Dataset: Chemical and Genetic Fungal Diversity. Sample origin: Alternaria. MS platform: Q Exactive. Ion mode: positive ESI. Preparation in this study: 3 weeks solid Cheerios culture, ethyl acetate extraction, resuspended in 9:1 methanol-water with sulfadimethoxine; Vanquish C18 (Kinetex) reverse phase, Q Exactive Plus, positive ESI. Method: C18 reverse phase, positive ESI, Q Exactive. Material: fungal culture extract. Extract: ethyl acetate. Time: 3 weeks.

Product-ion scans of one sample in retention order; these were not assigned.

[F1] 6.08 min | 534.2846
534.2805 | 51 / 517.2643 | 27
516.2734 | 63 / 499.2518 | 26
498.2641 | 47 / 488.2803 | 21
471.2531 | 30 / 429.2418 | 11
337.2162 | 10 / 295.2051 | 10
279.1746 | 10 / 271.1679 | 11
253.1587 | 44 / 246.1129 | 9
244.0969 | 10 / 239.1796 | 9
228.1844 | 11 / 227.1795 | 68
226.1689 | 10 / 225.1638 | 63
211.1480 | 11 / 185.1324 | 9
183.1169 | 18 / 175.1483 | 9
173.1325 | 42 / 171.1169 | 46
159.1168 | 12 / 157.1013 | 21
147.1169 | 24 / 145.1011 | 11
133.1013 | 10 / 119.0856 | 29
109.1013 | 12 / 107.0856 | 11
107.0492 | 100 / 95.0855 | 9

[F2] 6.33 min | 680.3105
680.3090 | 37 / 662.3010 | 6
638.2952 | 6 / 637.2925 | 26
610.2643 | 16 / 609.2613 | 81
512.2094 | 6 / 485.2232 | 7
483.2074 | 8 / 466.1339 | 13
465.1319 | 100 / 463.1519 | 4
453.1830 | 6 / 448.1284 | 7
447.1184 | 10 / 442.2039 | 11
440.1895 | 11 / 438.1443 | 21
421.1411 | 13 / 413.1591 | 5
412.1570 | 36 / 406.0806 | 6
392.1379 | 5 / 391.0590 | 6
364.0713 | 12 / 341.0918 | 5
336.0766 | 9 / 288.0529 | 9
270.0429 | 8 / 189.1276 | 7
187.1481 | 6 / 175.1481 | 6
152.0568 | 11 / 147.1170 | 9
119.0856 | 4 / 100.1122 | 5

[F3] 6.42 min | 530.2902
530.2958 | 100 / 513.2743 | 8
512.2784 | 22 / 484.2847 | 7
406.2383 | 6 / 323.2389 | 7
279.2102 | 8 / 253.1592 | 6
239.1794 | 6 / 227.1794 | 12
225.1637 | 6 / 188.0707 | 5
187.1483 | 6 / 175.1482 | 10
173.1326 | 11 / 171.1169 | 13
168.1020 | 8 / 161.1325 | 5
159.1169 | 8 / 157.1012 | 7
147.1168 | 15 / 145.1012 | 8
135.1169 | 7 / 133.1012 | 8
133.0650 | 5 / 123.1167 | 5
121.1012 | 10 / 119.0856 | 17
109.1012 | 11 / 109.0648 | 10
108.0525 | 7 / 107.0856 | 8
107.0492 | 67 / 105.0699 | 5
95.0856 | 8 / 81.0700 | 6

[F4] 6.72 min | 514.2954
514.2911 | 100 / 497.2704 | 22
496.2836 | 27 / 486.3019 | 12
469.2742 | 15 / 468.2910 | 9
420.2165 | 10 / 319.2399 | 6
307.2056 | 28 / 305.2260 | 19
281.2262 | 11 / 279.2107 | 24
265.1952 | 11 / 241.1587 | 6
223.1482 | 7 / 215.1795 | 7
213.1641 | 7 / 209.1325 | 8
173.1326 | 10 / 171.1170 | 11
168.1020 | 13 / 159.1170 | 9
157.1011 | 8 / 147.1171 | 12
135.0804 | 8 / 133.1012 | 11
133.0650 | 10 / 121.1012 | 18
119.0856 | 20 / 109.1013 | 12
107.0856 | 12 / 107.0492 | 68
105.0700 | 8 / 95.0855 | 10
81.0700 | 6 / 69.0700 | 6

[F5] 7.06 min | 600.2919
600.2907 | 100 / 582.2825 | 2
569.2695 | 7 / 568.2662 | 40
554.3157 | 1 / 514.2194 | 1
476.2012 | 3 / 462.2247 | 1
460.2051 | 1 / 450.1862 | 4
444.2155 | 1 / 364.1149 | 1
255.1741 | 1 / 174.0529 | 1
147.1173 | 1 / 119.0857 | 1
109.1010 | 1 / 107.0492 | 2
95.0855 | 1 / 81.0698 | 1

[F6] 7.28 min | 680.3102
680.3103 | 35 / 662.3018 | 6
638.2968 | 7 / 637.2934 | 24
610.2645 | 18 / 609.2615 | 80
512.2102 | 6 / 485.2231 | 7
483.2065 | 8 / 466.1351 | 14
465.1320 | 100 / 463.1519 | 7
453.1838 | 6 / 448.1285 | 8
447.1188 | 10 / 442.2040 | 10
440.1892 | 12 / 438.1446 | 21
421.1423 | 14 / 413.1610 | 6
412.1571 | 37 / 406.0812 | 6
392.1392 | 5 / 392.0641 | 4
391.0555 | 7 / 364.0716 | 13
341.0920 | 6 / 336.0762 | 11
288.0529 | 8 / 270.0425 | 10
189.1276 | 7 / 187.1483 | 6
175.1482 | 5 / 152.1069 | 5
147.1170 | 8 / 100.1122 | 4

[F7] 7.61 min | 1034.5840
681.3136 | 4 / 680.3109 | 19
637.2926 | 5 / 610.2652 | 3
609.2615 | 17 / 551.2965 | 7
550.2933 | 37 / 508.2752 | 16
507.2720 | 100 / 465.1322 | 12
438.1445 | 3 / 412.1575 | 5
214.0477 | 4

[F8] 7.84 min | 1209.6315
681.3137 | 24 / 680.3108 | 93
662.3004 | 7 / 647.2788 | 3
638.2963 | 8 / 637.2931 | 29
610.2645 | 23 / 609.2614 | 100
608.2636 | 3 / 607.2570 | 3
512.2090 | 5 / 485.2237 | 5
483.2064 | 6 / 466.1344 | 11
465.1319 | 72 / 463.1497 | 6
453.1835 | 5 / 448.1282 | 7
447.1184 | 5 / 442.2039 | 8
440.1897 | 8 / 439.1468 | 3
438.1444 | 16 / 421.1418 | 9
413.1613 | 4 / 412.1568 | 28
406.0809 | 3 / 392.1402 | 3
391.0544 | 3 / 364.0715 | 8
341.0919 | 4 / 336.0767 | 5
288.0528 | 3 / 270.0427 | 3
189.1278 | 3 / 147.1171 | 4

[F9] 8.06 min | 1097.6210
569.3062 | 7 / 568.3030 | 33
553.3122 | 20 / 552.3089 | 100
184.0735 | 6

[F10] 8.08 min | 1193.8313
683.4653 | 5 / 682.4619 | 28
555.3632 | 9 / 455.3111 | 5
428.2639 | 2 / 328.2115 | 14
229.1626 | 2 / 228.1593 | 44
211.1521 | 5 / 210.1488 | 100
200.1645 | 16 / 100.1120 | 29

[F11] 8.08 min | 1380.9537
683.4653 | 10 / 682.4619 | 55
555.3633 | 12 / 455.3113 | 6
428.2642 | 3 / 328.2115 | 14
229.1628 | 2 / 228.1593 | 45
211.1521 | 5 / 210.1488 | 100
200.1646 | 15 / 100.1120 | 23

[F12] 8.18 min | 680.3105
680.3107 | 41 / 662.3013 | 7
638.2965 | 6 / 637.2936 | 27
610.2645 | 17 / 609.2617 | 88
512.2092 | 7 / 485.2237 | 7
483.2071 | 11 / 466.1344 | 11
465.1321 | 100 / 463.1508 | 6
453.1843 | 5 / 448.1277 | 11
447.1191 | 12 / 442.2043 | 11
440.1895 | 12 / 438.1447 | 26
421.1419 | 15 / 413.1611 | 5
412.1570 | 40 / 406.0811 | 6
394.1460 | 4 / 392.1392 | 6
391.0551 | 7 / 364.0721 | 15
341.0915 | 6 / 336.0769 | 10
288.0530 | 10 / 270.0425 | 10
189.1275 | 7 / 187.1483 | 6
175.1484 | 5 / 152.1072 | 4
147.1170 | 8 / 100.1122 | 5

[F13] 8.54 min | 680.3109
680.3105 | 47 / 662.3022 | 5
638.2953 | 9 / 637.2927 | 29
610.2644 | 23 / 609.2615 | 100
512.2092 | 7 / 485.2226 | 8
483.2067 | 10 / 466.1349 | 13
465.1320 | 97 / 463.1506 | 5
453.1838 | 4 / 448.1279 | 10
447.1197 | 15 / 442.2038 | 11
440.1886 | 12 / 438.1447 | 26
421.1423 | 14 / 413.1609 | 5
412.1571 | 41 / 406.0814 | 5
394.1461 | 5 / 392.1394 | 5
391.0551 | 7 / 364.0718 | 13
341.0919 | 6 / 336.0769 | 9
288.0527 | 9 / 270.0426 | 10
189.1277 | 6 / 187.1485 | 5
175.1481 | 5 / 152.1071 | 4
147.1171 | 7 / 100.1122 | 4

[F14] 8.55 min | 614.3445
614.3427 | 8 / 582.3181 | 4
554.3245 | 3 / 541.3124 | 9
540.3090 | 47 / 430.2726 | 2
390.2486 | 15 / 389.2451 | 100
335.2191 | 2 / 174.0527 | 6
75.0442 | 10

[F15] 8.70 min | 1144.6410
1114.6205 | 3 / 1113.6219 | 8
1098.6256 | 53 / 1097.6228 | 100
1080.6011 | 6 / 990.5344 | 4
989.5297 | 4 / 933.5012 | 7
931.5306 | 4 / 930.5277 | 10
904.5002 | 7 / 861.4438 | 5
798.4527 | 5 / 767.4339 | 5
766.4263 | 18 / 734.4026 | 10
705.3774 | 4 / 703.3929 | 4
702.3762 | 16 / 673.3517 | 5
672.3674 | 4 / 585.3218 | 5
532.2826 | 5 / 377.2140 | 4
301.1622 | 7 / 285.1669 | 3
283.1516 | 27 / 269.1354 | 4
253.1411 | 7 / 239.1249 | 6
207.0991 | 52 / 195.0992 | 12
177.0885 | 55 / 165.0886 | 12
163.0728 | 9 / 107.0495 | 4

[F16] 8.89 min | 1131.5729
934.4778 | 8 / 913.4961 | 20
912.4941 | 100 / 906.5635 | 20
894.4824 | 8 / 869.4762 | 19
842.4453 | 11 / 841.4430 | 51
823.4331 | 10 / 797.4173 | 8
769.3854 | 25 / 754.4431 | 8
697.3130 | 20 / 680.3094 | 9
679.3040 | 9 / 637.2941 | 7
609.2601 | 18 / 607.2460 | 13
550.2925 | 8 / 532.2834 | 8
525.2416 | 29 / 502.2250 | 44
501.2183 | 20 / 485.2213 | 11
484.2148 | 65 / 483.2078 | 11
465.1321 | 28 / 453.1837 | 9
440.1857 | 10 / 437.2257 | 10
430.1674 | 19 / 428.1516 | 8
412.2817 | 9 / 412.1570 | 55
410.1402 | 12 / 236.0892 | 10

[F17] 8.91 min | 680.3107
680.3112 | 45 / 662.3013 | 5
638.2968 | 6 / 637.2935 | 28
610.2649 | 19 / 609.2618 | 93
512.2099 | 7 / 485.2238 | 9
483.2068 | 11 / 466.1349 | 13
465.1321 | 100 / 463.1509 | 6
462.1455 | 4 / 453.1845 | 6
448.1281 | 11 / 447.1199 | 12
442.2038 | 11 / 440.1896 | 12
438.1448 | 25 / 421.1422 | 14
413.1609 | 6 / 412.1573 | 38
406.0814 | 6 / 392.1403 | 5
392.0650 | 4 / 391.0544 | 6
364.0722 | 13 / 341.0919 | 6
336.0766 | 10 / 288.0531 | 9
270.0425 | 10 / 189.1275 | 6
187.1484 | 6 / 175.1484 | 6
152.1072 | 4 / 147.1170 | 8

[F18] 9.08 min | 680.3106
680.3106 | 46 / 662.3010 | 6
638.2955 | 7 / 637.2931 | 28
610.2642 | 24 / 609.2614 | 94
512.2095 | 7 / 485.2237 | 8
483.2068 | 9 / 466.1347 | 13
465.1318 | 100 / 463.1513 | 7
453.1848 | 5 / 448.1275 | 10
447.1192 | 13 / 442.2043 | 10
440.1898 | 13 / 438.1446 | 23
421.1423 | 14 / 413.1604 | 7
412.1567 | 39 / 406.0820 | 7
394.1474 | 4 / 392.0648 | 4
391.0550 | 7 / 364.0715 | 14
341.0917 | 6 / 336.0762 | 9
288.0529 | 10 / 270.0422 | 9
189.1275 | 6 / 187.1484 | 5
175.1482 | 6 / 152.1072 | 4
147.1170 | 7 / 100.1121 | 4

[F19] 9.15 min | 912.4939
912.4938 | 61 / 894.4836 | 7
869.4753 | 20 / 842.4463 | 18
841.4429 | 53 / 823.4327 | 8
769.3854 | 17 / 697.3138 | 18
679.3036 | 10 / 609.2990 | 11
607.2461 | 10 / 596.2542 | 8
525.2410 | 26 / 503.2294 | 9
502.2246 | 67 / 501.2173 | 41
485.2198 | 18 / 484.2143 | 100
483.2073 | 16 / 482.2006 | 8
466.2035 | 7 / 465.1320 | 14
453.1836 | 8 / 442.2036 | 7
440.1886 | 13 / 430.1675 | 33
428.1517 | 10 / 426.1355 | 6
413.1611 | 13 / 412.2816 | 14
412.1570 | 86 / 410.1411 | 24
408.1261 | 12 / 288.0530 | 9
270.0424 | 10 / 254.0471 | 7

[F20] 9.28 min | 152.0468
138.9800 | 4 / 133.9746 | 4
117.9594 | 2 / 115.9640 | 8
112.0178 | 28 / 111.0202 | 100
100.0141 | 6 / 98.0073 | 2
97.0096 | 8 / 89.0019 | 11
88.0042 | 37 / 78.9987 | 4

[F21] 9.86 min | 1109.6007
913.4968 | 12 / 912.4944 | 54
895.4863 | 15 / 894.4838 | 61
876.4670 | 12 / 841.4431 | 24
823.4340 | 18 / 681.3131 | 14
680.3107 | 88 / 662.3000 | 14
637.2925 | 33 / 610.2648 | 18
609.2603 | 100 / 607.2501 | 11
596.2537 | 9 / 525.2416 | 18
502.2232 | 28 / 501.2177 | 78
485.2228 | 14 / 484.2141 | 37
483.2066 | 31 / 466.1342 | 9
465.1320 | 88 / 453.1846 | 14
448.1264 | 9 / 447.1174 | 9
442.2034 | 10 / 440.1890 | 20
438.1442 | 22 / 430.1674 | 36
421.1416 | 16 / 413.1636 | 8
412.1566 | 67 / 410.1419 | 14
364.0709 | 9 / 232.0945 | 8

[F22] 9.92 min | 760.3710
760.3730 | 87 / 742.3622 | 6
712.3385 | 6 / 699.3444 | 4
690.3286 | 11 / 689.3229 | 30
672.3112 | 9 / 671.3143 | 27
570.2266 | 9 / 545.1940 | 13
530.2029 | 6 / 529.1985 | 38
518.2049 | 6 / 503.2196 | 4
501.2065 | 2 / 483.2048 | 4
444.1345 | 5 / 433.2146 | 8
431.2006 | 2 / 416.1402 | 4
410.1432 | 4 / 375.1392 | 3
334.1105 | 9 / 214.1075 | 7
184.0735 | 100 / 125.0001 | 3
119.0857 | 4 / 86.0966 | 8
86.0602 | 2

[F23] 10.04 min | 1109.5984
913.4996 | 10 / 912.4940 | 40
895.4883 | 9 / 894.4840 | 38
876.4700 | 7 / 869.4697 | 7
841.4391 | 16 / 823.4346 | 12
681.3123 | 12 / 680.3102 | 64
662.2972 | 10 / 637.2914 | 31
610.2624 | 13 / 609.2599 | 100
607.2483 | 8 / 525.2419 | 14
502.2228 | 21 / 501.2177 | 59
485.2231 | 10 / 484.2148 | 33
483.2065 | 22 / 466.1353 | 10
465.1319 | 82 / 453.1842 | 11
448.1278 | 8 / 447.1164 | 7
442.2030 | 10 / 440.1886 | 20
438.1434 | 18 / 430.1673 | 31
421.1416 | 12 / 413.1615 | 7
412.1567 | 63 / 410.1415 | 11
364.0703 | 10 / 341.0905 | 7

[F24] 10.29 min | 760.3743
760.3729 | 100 / 742.3596 | 5
719.4337 | 7 / 718.4289 | 8
713.3408 | 2 / 712.3414 | 9
690.3258 | 7 / 689.3253 | 33
672.3190 | 14 / 671.3135 | 41
669.2980 | 3 / 570.2250 | 9
546.1979 | 3 / 545.1932 | 17
542.2099 | 3 / 530.2025 | 8
529.2000 | 39 / 518.2072 | 7
503.2190 | 6 / 501.2042 | 3
499.2846 | 3 / 498.2824 | 27
497.2789 | 16 / 483.2024 | 6
444.1334 | 6 / 442.2207 | 3
433.2164 | 11 / 431.2000 | 3
428.1530 | 2 / 416.1402 | 8
410.1432 | 8 / 334.1086 | 14
214.1070 | 14 / 189.1638 | 3
184.0735 | 53 / 152.1069 | 5

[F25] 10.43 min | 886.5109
429.2514 | 3 / 428.2533 | 11
427.2516 | 35 / 413.2180 | 3
297.0639 | 2 / 265.0745 | 3
229.0016 | 6 / 135.0806 | 5
133.0649 | 7 / 129.0547 | 4
120.0890 | 8 / 119.0857 | 100
111.0442 | 4 / 99.0442 | 3
91.0543 | 2 / 81.0336 | 3
69.0337 | 3

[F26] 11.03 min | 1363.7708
1363.7686 | 100 / 936.4871 | 11
935.4814 | 19 / 934.4711 | 10
913.4981 | 24 / 912.4950 | 31
870.4863 | 7 / 869.4760 | 12
842.4464 | 18 / 841.4421 | 28
770.3945 | 10 / 769.3863 | 18
698.3191 | 9 / 697.3146 | 14
609.3017 | 7 / 607.2471 | 8
526.2445 | 9 / 525.2419 | 28
503.2290 | 9 / 502.2253 | 45
501.2166 | 12 / 485.2186 | 26
484.2146 | 68 / 483.2054 | 6
482.1996 | 7 / 465.1319 | 12
453.1853 | 11 / 440.1902 | 9
430.1675 | 19 / 413.1602 | 15
412.2823 | 9 / 412.1570 | 57
410.1425 | 12 / 380.2193 | 9
236.0894 | 17 / 163.0237 | 8

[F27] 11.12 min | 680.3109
680.3103 | 29 / 663.4500 | 9
638.2985 | 5 / 637.2943 | 21
610.2662 | 14 / 609.2621 | 62
607.3922 | 12 / 551.3289 | 13
512.2064 | 4 / 495.2658 | 42
483.2095 | 5 / 466.1350 | 13
465.1320 | 100 / 463.1505 | 7
453.1850 | 10 / 448.1285 | 5
447.1201 | 10 / 442.2050 | 12
440.1885 | 13 / 439.2032 | 26
438.1429 | 17 / 421.1418 | 15
412.1571 | 36 / 406.0832 | 5
392.0645 | 5 / 391.0542 | 7
383.1404 | 13 / 364.0712 | 11
336.0768 | 9 / 288.0533 | 7
270.0422 | 7 / 189.1273 | 7
175.1482 | 5 / 147.1167 | 7
100.1122 | 5 / 57.0703 | 5

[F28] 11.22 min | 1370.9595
708.5101 | 8 / 665.4594 | 7
664.4563 | 35 / 663.4528 | 67
609.3965 | 4 / 608.3942 | 22
607.3907 | 44 / 553.3353 | 4
552.3318 | 23 / 551.3287 | 55
497.2720 | 6 / 496.2690 | 38
495.2656 | 100 / 441.2096 | 2
440.2065 | 14 / 439.2029 | 45
384.1435 | 4 / 383.1405 | 14
327.0774 | 3

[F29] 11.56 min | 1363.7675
1363.7687 | 100 / 935.4852 | 11
934.4775 | 7 / 913.4988 | 5
912.4945 | 24 / 869.4733 | 10
851.4677 | 4 / 842.4455 | 5
841.4440 | 24 / 823.4297 | 5
797.4183 | 5 / 769.3870 | 14
697.3140 | 12 / 679.3041 | 5
609.3010 | 5 / 607.2448 | 6
596.2541 | 3 / 525.2427 | 17
524.2047 | 4 / 502.2255 | 23
501.2178 | 9 / 485.2205 | 6
484.2148 | 40 / 483.2096 | 5
465.1311 | 8 / 453.1854 | 5
440.1889 | 6 / 434.2675 | 3
430.1685 | 10 / 428.1528 | 4
412.2828 | 4 / 412.1572 | 30
410.1412 | 7 / 380.2196 | 6
236.0895 | 9 / 163.0242 | 4

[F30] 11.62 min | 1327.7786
913.4976 | 23 / 912.4938 | 71
899.4811 | 16 / 898.4813 | 69
897.4988 | 22 / 894.4830 | 34
880.4683 | 43 / 869.4752 | 17
855.4615 | 25 / 841.4424 | 50
827.4307 | 47 / 826.4499 | 14
823.4312 | 19 / 809.4172 | 21
769.3853 | 17 / 755.3731 | 20
697.3140 | 22 / 609.3001 | 24
607.2426 | 15 / 596.2552 | 15
525.2420 | 49 / 511.2271 | 16
502.2247 | 63 / 501.2178 | 86
488.2105 | 19 / 485.2206 | 25
484.2153 | 100 / 483.2080 | 28
470.1998 | 28 / 465.1325 | 29
440.1906 | 19 / 430.1682 | 52
413.1627 | 15 / 412.1577 | 89
410.1418 | 18 / 398.1415 | 24
